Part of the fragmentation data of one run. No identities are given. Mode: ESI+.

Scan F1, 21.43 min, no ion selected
- '538.9': 1000

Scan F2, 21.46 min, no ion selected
- '417.5': 1000
- '496.7': 1000

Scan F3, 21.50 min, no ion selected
- '550.4': 1000
- '597.0': 1000
- '787.3': 1000

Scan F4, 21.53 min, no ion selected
- '494.9': 1000
- '638.3': 1000
- '951.4': 1000

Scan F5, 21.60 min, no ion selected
- '550.4': 1000
- '711.4': 1000
- '1176.9': 1000

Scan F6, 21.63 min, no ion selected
- '729.6': 1000

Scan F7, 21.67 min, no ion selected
- '664.4': 1000

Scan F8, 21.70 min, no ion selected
- '550.9': 1000
- '624.8': 1000
- '634.4': 1000

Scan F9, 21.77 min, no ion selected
- '640.9': 1000
- '827.1': 1000

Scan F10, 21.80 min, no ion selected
- '541.5': 1000

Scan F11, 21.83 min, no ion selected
- '448.2': 1000
- '609.8': 1000
- '666.1': 1000
- '713.4': 1000

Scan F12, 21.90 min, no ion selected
- '581.1': 1000

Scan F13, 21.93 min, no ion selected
- '623.0': 1000
- '883.3': 1000
- '1017.0': 1000

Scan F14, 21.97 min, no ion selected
- '712.5': 1000

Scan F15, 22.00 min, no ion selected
- '440.5': 1000
- '525.3': 500
- '611.0': 500
- '758.3': 500

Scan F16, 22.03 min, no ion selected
- '496.2': 1000
- '842.5': 1000

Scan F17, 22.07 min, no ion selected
- '442.8': 1000

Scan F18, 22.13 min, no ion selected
- '692.0': 1000

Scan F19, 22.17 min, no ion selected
- '569.9': 1000
- '595.3': 1000
- '832.2': 1000

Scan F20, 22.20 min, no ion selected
- '404.2': 1000
- '444.8': 1000
- '472.7': 1000

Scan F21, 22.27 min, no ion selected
- '594.8': 1000
- '1039.5': 1000

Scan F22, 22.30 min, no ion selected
- '463.0': 1000
- '797.2': 1000
- '845.7': 1000

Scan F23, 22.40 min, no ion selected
- '427.9': 1000
- '584.8': 500

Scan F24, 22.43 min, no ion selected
- '718.2': 1000
- '925.5': 1000

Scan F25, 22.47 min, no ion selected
- '591.6': 1000
- '624.5': 1000
- '801.1': 1000

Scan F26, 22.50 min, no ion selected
- '814.9': 1000

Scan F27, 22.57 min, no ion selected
- '523.7': 500
- '678.6': 500
- '917.0': 1000

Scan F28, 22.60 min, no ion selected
- '992.1': 1000
- '1002.4': 1000

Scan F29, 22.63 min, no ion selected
- '584.6': 1000
- '594.9': 333
- '680.3': 333

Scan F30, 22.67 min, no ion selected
- '1035.8': 1000

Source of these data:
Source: Mus musculus
Mass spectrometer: ABI Sciex 4000 QTrap
Method: reversed phase, PC detection
Material: cultured mouse embryonic fibroblasts
Sample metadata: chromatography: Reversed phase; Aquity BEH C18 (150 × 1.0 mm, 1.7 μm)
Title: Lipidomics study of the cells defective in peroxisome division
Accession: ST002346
